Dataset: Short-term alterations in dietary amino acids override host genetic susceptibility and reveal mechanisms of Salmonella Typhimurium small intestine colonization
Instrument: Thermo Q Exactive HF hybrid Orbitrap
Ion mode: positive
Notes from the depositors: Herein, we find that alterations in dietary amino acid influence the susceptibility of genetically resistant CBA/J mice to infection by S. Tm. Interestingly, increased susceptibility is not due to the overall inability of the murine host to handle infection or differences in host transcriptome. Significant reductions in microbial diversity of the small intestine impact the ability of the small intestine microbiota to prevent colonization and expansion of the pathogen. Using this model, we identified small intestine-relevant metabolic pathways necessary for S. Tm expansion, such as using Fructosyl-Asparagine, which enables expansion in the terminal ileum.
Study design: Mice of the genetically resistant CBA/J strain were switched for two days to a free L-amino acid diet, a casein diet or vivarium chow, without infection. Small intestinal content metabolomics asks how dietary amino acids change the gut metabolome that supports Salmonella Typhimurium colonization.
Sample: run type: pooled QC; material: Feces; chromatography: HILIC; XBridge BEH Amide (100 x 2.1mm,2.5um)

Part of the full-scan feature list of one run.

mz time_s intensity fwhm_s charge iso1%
102.128 1458 3.5e5 1 - -
118.086 1458 6.2e5 6 - -
102.128 1460 3.4e5 2 - -
102.128 1463 3.4e5 2 - -
102.128 1464 3.5e5 2 - -
102.128 1466 3.6e5 3 - -
118.086 1466 6.1e5 4 - -
107.967 1468 3.1e5 15 - -
102.128 1469 3.5e5 2 - -
118.086 1471 6.2e5 3 - -
102.128 1471 3.6e5 2 - -
118.086 1472 6.0e5 1 - -
118.086 1473 6.0e5 3 - -
107.967 1474 3.2e5 5 - -
102.128 1474 3.6e5 2 - -
107.967 1477 3.0e5 2 - -
118.086 1478 5.9e5 3 - -
102.128 1479 3.6e5 1 - -
102.128 1480 3.5e5 1 - -
102.128 1481 3.6e5 1 - -
118.086 1482 6.0e5 4 - -
102.128 1482 3.7e5 1 - -
107.967 1482 3.2e5 2 - -
107.967 1485 3.2e5 2 - -
118.086 1486 6.1e5 2 - -
92.037 1486 4.0e5 7 - -
116.071 1487 3.2e5 82 - -
118.086 1487 5.9e5 1 - -
92.037 1488 4.0e5 1 - -
118.086 1488 5.9e5 4 - -
107.967 1489 3.3e5 3 - -
92.037 1492 3.8e5 4 - -
107.967 1493 3.3e5 1 - -
107.967 1494 3.3e5 1 - -
107.967 1495 3.2e5 2 - -
118.086 1496 5.9e5 2 - -
116.071 1496 3.0e5 4 - -
102.128 1497 3.9e5 15 - -
116.071 1497 3.2e5 6 - -
102.128 1499 3.7e5 1 - -
107.967 1499 3.4e5 3 - -
92.037 1499 4.0e5 5 - -
107.967 1500 3.3e5 2 - -
118.086 1500 5.5e5 1 - -
92.037 1500 4.1e5 2 - -
102.128 1501 3.7e5 2 - -
92.037 1502 4.0e5 2 - -
107.967 1503 3.4e5 2 - -
107.967 1505 3.3e5 1 - -
116.071 1505 3.0e5 3 - -
92.037 1505 4.1e5 3 - -
102.128 1506 3.9e5 10 - -
118.086 1506 5.8e5 6 - -
92.037 1507 3.8e5 1 - -
116.071 1508 3.1e5 5 - -
118.086 1508 5.9e5 5 - -
92.037 1508 4.1e5 2 - -
107.967 1511 3.5e5 5 - -
92.037 1513 4.1e5 5 - -
118.086 1513 5.6e5 2 - -
107.967 1514 3.6e5 2 - -
118.086 1514 5.8e5 2 - -
102.128 1515 3.9e5 3 - -
102.128 1516 3.9e5 2 - -
118.086 1516 5.4e5 1 - -
102.128 1518 3.7e5 1 - -
107.967 1518 3.6e5 3 - -
118.086 1519 5.7e5 4 - -
102.128 1519 3.9e5 2 - -
303.884 1520 5.5e5 1 1 8
494.812 1520 4.7e5 1 1 15
116.071 1520 3.3e5 22 - -
102.128 1522 3.9e5 3 - -
118.086 1523 5.5e5 2 - -
92.037 1523 4.3e5 14 - -
118.086 1523 5.7e5 1 - -
118.086 1524 5.4e5 1 - -
102.128 1525 3.9e5 1 - -
102.128 1526 3.8e5 1 - -
118.086 1526 5.5e5 3 - -
102.128 1527 4.0e5 2 - -
107.967 1527 3.6e5 9 - -
92.037 1529 4.3e5 3 - -
118.086 1529 5.3e5 1 - -
118.086 1530 5.3e5 1 - -
118.086 1532 5.4e5 2 - -
92.037 1532 4.2e5 2 - -
107.967 1532 3.6e5 1 - -
107.967 1534 3.6e5 2 - -
92.037 1534 4.4e5 1 - -
107.967 1536 3.6e5 2 - -
118.086 1537 5.6e5 3 - -
102.128 1539 4.0e5 11 - -
92.037 1539 4.6e5 7 - -
116.071 1540 3.2e5 17 - -
102.128 1541 4.0e5 2 - -
118.086 1541 5.3e5 2 - -
118.086 1542 5.3e5 1 - -
102.128 1542 3.9e5 1 - -
107.967 1542 3.7e5 4 - -
118.086 1542 5.4e5 1 - -
118.086 1543 5.2e5 1 - -
102.128 1544 4.0e5 2 - -
118.086 1544 5.2e5 1 - -
107.967 1546 3.8e5 5 - -
118.086 1546 5.3e5 2 - -
102.128 1546 4.1e5 2 - -
118.086 1547 5.0e5 1 - -
118.086 1549 5.2e5 5 - -
107.967 1551 3.7e5 1 - -
116.071 1551 3.0e5 1 - -
92.037 1551 4.5e5 1 - -
116.071 1551 3.2e5 1 - -
92.037 1552 4.5e5 1 - -
116.071 1553 3.2e5 2 - -
118.086 1553 5.3e5 3 - -
92.037 1553 4.3e5 1 - -
107.967 1553 3.7e5 2 - -
92.037 1554 4.6e5 1 - -
102.128 1555 4.3e5 11 - -
107.967 1555 3.8e5 4 - -
118.086 1558 5.2e5 5 - -
102.128 1558 4.1e5 1 - -
107.967 1562 3.9e5 7 - -
118.086 1563 5.4e5 7 - -
102.128 1563 4.1e5 4 - -
102.128 1563 4.2e5 1 - -
116.071 1563 3.3e5 17 - -
92.037 1565 4.9e5 10 - -
118.086 1567 5.1e5 1 - -
102.128 1567 4.3e5 5 - -
107.967 1568 3.8e5 3 - -
118.086 1569 5.0e5 2 - -
102.128 1569 4.3e5 2 - -
118.086 1570 4.8e5 1 - -
107.967 1570 3.8e5 2 - -
118.086 1571 4.9e5 1 - -
118.086 1572 5.0e5 1 - -
107.967 1573 3.8e5 1 - -
116.071 1573 3.0e5 1 - -
92.037 1574 4.5e5 1 - -
107.967 1574 3.9e5 2 - -
118.086 1574 4.9e5 2 - -
116.071 1575 3.3e5 7 - -
118.086 1576 5.4e5 2 - -
102.128 1576 4.3e5 6 - -
92.037 1577 4.8e5 4 - -
118.086 1577 4.8e5 1 - -
118.086 1578 4.7e5 1 - -
107.967 1578 3.8e5 1 - -
118.086 1578 4.8e5 1 - -
118.086 1579 4.8e5 1 - -
107.967 1580 3.9e5 3 - -
118.086 1580 5.0e5 1 - -
118.086 1581 4.9e5 1 - -
102.128 1581 4.2e5 2 - -
118.086 1582 4.9e5 3 - -
107.967 1584 3.9e5 2 - -
118.086 1585 4.9e5 2 - -
102.128 1585 4.3e5 4 - -
116.071 1585 3.3e5 5 - -
92.037 1585 4.9e5 2 - -
107.967 1587 3.9e5 1 - -
118.086 1588 4.8e5 1 - -
107.967 1588 3.7e5 1 - -
116.071 1588 3.4e5 2 - -
107.967 1588 3.8e5 1 - -
107.967 1589 3.9e5 2 - -
92.037 1589 4.9e5 2 - -
118.086 1590 4.7e5 2 - -
118.086 1591 4.7e5 1 - -
107.967 1591 3.8e5 1 - -
92.037 1592 5.0e5 2 - -
118.086 1593 4.9e5 4 - -
107.967 1593 3.9e5 1 - -
107.967 1594 3.9e5 2 - -
102.128 1595 4.5e5 6 - -
92.037 1595 5.0e5 1 - -
118.086 1596 4.9e5 3 - -
92.037 1596 4.9e5 1 - -
116.071 1597 3.3e5 12 - -
107.967 1598 4.2e5 3 - -
92.037 1600 5.3e5 12 - -
118.086 1600 4.8e5 2 - -
102.128 1600 4.5e5 9 - -
118.086 1601 4.5e5 2 - -
118.086 1603 4.7e5 1 - -
107.967 1604 4.0e5 9 - -
118.086 1605 4.6e5 3 - -
102.128 1605 4.4e5 1 - -
118.086 1607 4.4e5 1 - -
102.128 1607 4.5e5 1 - -
118.086 1608 4.6e5 1 - -
118.086 1609 4.4e5 1 - -
107.967 1610 4.1e5 2 - -
118.086 1610 4.6e5 2 - -
102.128 1610 4.6e5 4 - -
118.086 1612 4.5e5 2 - -
92.037 1613 5.3e5 6 - -
118.086 1613 4.3e5 1 - -
118.086 1615 4.8e5 2 - -
144.982 1615 2.9e5 55 - -
118.086 1616 4.3e5 2 - -
107.967 1618 4.2e5 3 - -
118.086 1618 4.6e5 1 - -
118.086 1619 4.5e5 1 - -
118.086 1620 4.5e5 1 - -
102.128 1621 4.6e5 12 - -
118.086 1621 4.5e5 2 - -
107.967 1622 4.1e5 3 - -
118.086 1623 4.4e5 2 - -
118.086 1625 4.2e5 1 - -
102.128 1626 4.7e5 3 - -
116.071 1626 3.5e5 28 - -
102.128 1626 4.6e5 6 - -
118.086 1627 4.3e5 3 - -
107.967 1628 4.1e5 2 - -
107.967 1629 4.0e5 1 - -
116.071 1629 3.4e5 6 - -
92.037 1629 5.5e5 12 - -
92.037 1631 5.5e5 5 - -
107.967 1633 4.2e5 5 - -
118.086 1633 4.2e5 1 - -
102.128 1634 4.9e5 2 - -
118.086 1634 4.5e5 1 - -
107.967 1635 4.0e5 1 - -
118.086 1635 4.2e5 2 - -
107.967 1637 4.2e5 3 - -
92.037 1637 5.5e5 1 - -
118.086 1637 4.1e5 1 - -
118.086 1638 4.3e5 2 - -
116.071 1638 3.4e5 4 - -
92.037 1639 5.4e5 2 - -
107.967 1639 4.1e5 2 - -
118.086 1640 4.2e5 2 - -
92.037 1640 5.5e5 2 - -
102.128 1641 5.2e5 15 - -
118.086 1641 4.2e5 1 - -
118.086 1642 4.1e5 1 - -
118.086 1644 4.3e5 1 - -
118.086 1645 4.1e5 4 - -
92.037 1646 5.5e5 3 - -
116.071 1647 3.5e5 4 - -
116.071 1649 3.6e5 9 - -
118.086 1650 4.0e5 2 - -
92.037 1650 5.6e5 7 - -
144.982 1653 3.0e5 29 - -
107.967 1653 4.2e5 6 - -
107.967 1655 4.1e5 2 - -
92.037 1655 5.8e5 4 - -
118.086 1655 3.9e5 2 - -
118.086 1657 3.9e5 1 - -
116.071 1659 3.5e5 4 - -
118.086 1660 3.9e5 4 - -
92.037 1662 6.2e5 5 - -
116.071 1662 3.5e5 1 - -
118.086 1662 3.8e5 1 - -
107.967 1663 4.1e5 1 - -
116.071 1663 3.5e5 3 - -
118.086 1664 3.9e5 4 - -
144.982 1664 2.9e5 10 - -
116.071 1666 3.8e5 1 - -
92.037 1666 5.7e5 4 - -
116.071 1667 3.4e5 1 - -
92.037 1668 5.9e5 2 - -
118.086 1668 4.0e5 2 - -
92.037 1669 6.0e5 1 - -
107.967 1669 4.3e5 4 - -
116.071 1669 3.8e5 2 - -
118.086 1669 3.6e5 1 - -
92.037 1671 6.2e5 4 - -
118.086 1671 3.7e5 1 - -
118.086 1672 3.8e5 1 - -
107.967 1673 4.3e5 2 - -
118.086 1673 3.7e5 1 - -
102.128 1673 5.3e5 24 - -
92.037 1674 6.0e5 1 - -
107.967 1674 4.3e5 2 - -
118.086 1675 3.6e5 2 - -
116.071 1675 3.6e5 6 - -
107.967 1677 4.2e5 1 - -
118.086 1678 3.8e5 2 - -
107.967 1679 4.3e5 4 - -
118.086 1680 3.6e5 1 - -
92.037 1681 6.2e5 5 - -
118.086 1682 3.6e5 1 - -
118.086 1682 3.5e5 2 - -
116.071 1684 3.6e5 8 - -
118.086 1684 3.6e5 1 - -
107.967 1684 4.3e5 2 - -
116.071 1686 3.5e5 1 - -
118.086 1687 3.6e5 1 - -
107.967 1687 4.1e5 2 - -
92.037 1687 6.3e5 5 - -
118.086 1687 3.5e5 1 - -
92.037 1689 6.3e5 2 - -
107.967 1689 4.3e5 1 - -
118.086 1690 3.5e5 3 - -
107.967 1690 4.3e5 2 - -
107.967 1691 4.3e5 1 - -
116.071 1691 3.7e5 3 - -
92.037 1691 6.3e5 2 - -
107.967 1692 4.2e5 2 - -
118.086 1693 3.5e5 1 - -
92.037 1693 6.2e5 2 - -
144.982 1693 3.1e5 31 - -
116.071 1694 3.7e5 5 - -
118.086 1696 3.5e5 3 - -
107.967 1696 4.2e5 3 - -
92.037 1697 6.3e5 4 - -
107.967 1697 4.2e5 1 - -
116.071 1697 3.7e5 1 - -
92.037 1698 6.4e5 2 - -
107.967 1698 4.4e5 1 - -
118.086 1699 3.4e5 1 - -
107.967 1699 4.1e5 1 - -
118.086 1700 3.4e5 3 - -
92.037 1701 6.3e5 2 - -
107.967 1702 4.3e5 5 - -
118.086 1703 3.4e5 1 - -
116.071 1703 3.7e5 7 - -
92.037 1704 6.7e5 4 - -
116.071 1705 3.7e5 1 - -
107.967 1706 4.2e5 3 - -
118.086 1707 3.3e5 2 - -
92.037 1707 6.4e5 2 - -
118.086 1707 3.2e5 1 - -
107.967 1708 4.3e5 1 - -
102.128 1709 5.9e5 37 - -
92.037 1709 6.6e5 2 - -
118.086 1711 3.4e5 3 - -
107.967 1712 4.1e5 1 - -
118.086 1713 3.2e5 4 - -
92.037 1714 6.9e5 5 - -
107.967 1714 4.2e5 5 - -
92.037 1717 7.3e5 9 - -
118.086 1717 3.1e5 2 - -
102.128 1718 6.1e5 11 - -
118.086 1718 3.0e5 1 - -
118.086 1719 3.2e5 3 - -
107.967 1720 4.2e5 5 - -
107.967 1722 4.2e5 3 - -
144.982 1723 3.5e5 34 - -
102.128 1723 5.8e5 1 - -
102.128 1724 5.7e5 1 - -
102.128 1724 5.8e5 1 - -
118.086 1725 3.4e5 6 - -
102.128 1726 5.9e5 1 - -
107.967 1726 4.3e5 4 - -
102.128 1729 5.8e5 3 - -
92.037 1729 6.6e5 6 - -
684.203 1729 3.2e5 65 1 65
116.071 1729 4.0e5 18 - -
144.982 1731 3.4e5 1 - -
92.037 1732 6.9e5 4 - -
102.128 1733 5.9e5 26 - -
107.967 1733 4.2e5 4 - -
116.071 1733 4.1e5 2 - -
118.086 1733 3.4e5 3 - -
92.037 1733 6.5e5 1 - -
107.967 1734 4.2e5 1 - -
107.967 1735 4.2e5 1 - -
116.071 1735 4.1e5 2 - -
118.086 1736 3.2e5 2 - -
92.037 1737 6.8e5 4 - -
107.967 1737 4.3e5 4 - -
118.086 1739 3.1e5 2 - -
107.967 1741 4.5e5 3 - -
118.086 1742 3.3e5 2 - -
92.037 1744 7.3e5 6 - -
118.086 1744 3.2e5 2 - -
107.967 1744 4.2e5 1 - -
116.071 1744 4.1e5 8 - -
107.967 1745 4.3e5 2 - -
116.071 1745 3.9e5 2 - -
144.982 1745 3.7e5 14 - -
118.086 1746 3.2e5 1 - -
107.967 1747 4.3e5 1 - -
118.086 1748 3.3e5 2 - -
107.967 1748 4.2e5 1 - -
116.071 1748 4.0e5 3 - -
92.037 1749 7.5e5 4 - -
107.967 1749 4.3e5 1 - -
118.086 1750 3.2e5 1 - -
116.071 1750 4.0e5 1 - -
107.967 1750 4.2e5 1 - -
92.037 1751 6.8e5 1 - -
144.982 1751 3.6e5 8 - -
107.967 1752 4.3e5 3 - -
118.086 1752 3.2e5 3 - -
92.037 1753 6.9e5 3 - -
116.071 1753 4.2e5 4 - -
107.967 1754 4.3e5 1 - -
116.071 1755 3.9e5 1 - -
144.982 1755 3.3e5 1 - -
107.967 1755 4.3e5 3 - -
92.037 1755 6.4e5 1 - -
118.086 1755 3.3e5 2 - -
116.071 1756 4.1e5 2 - -
144.982 1757 3.6e5 5 - -
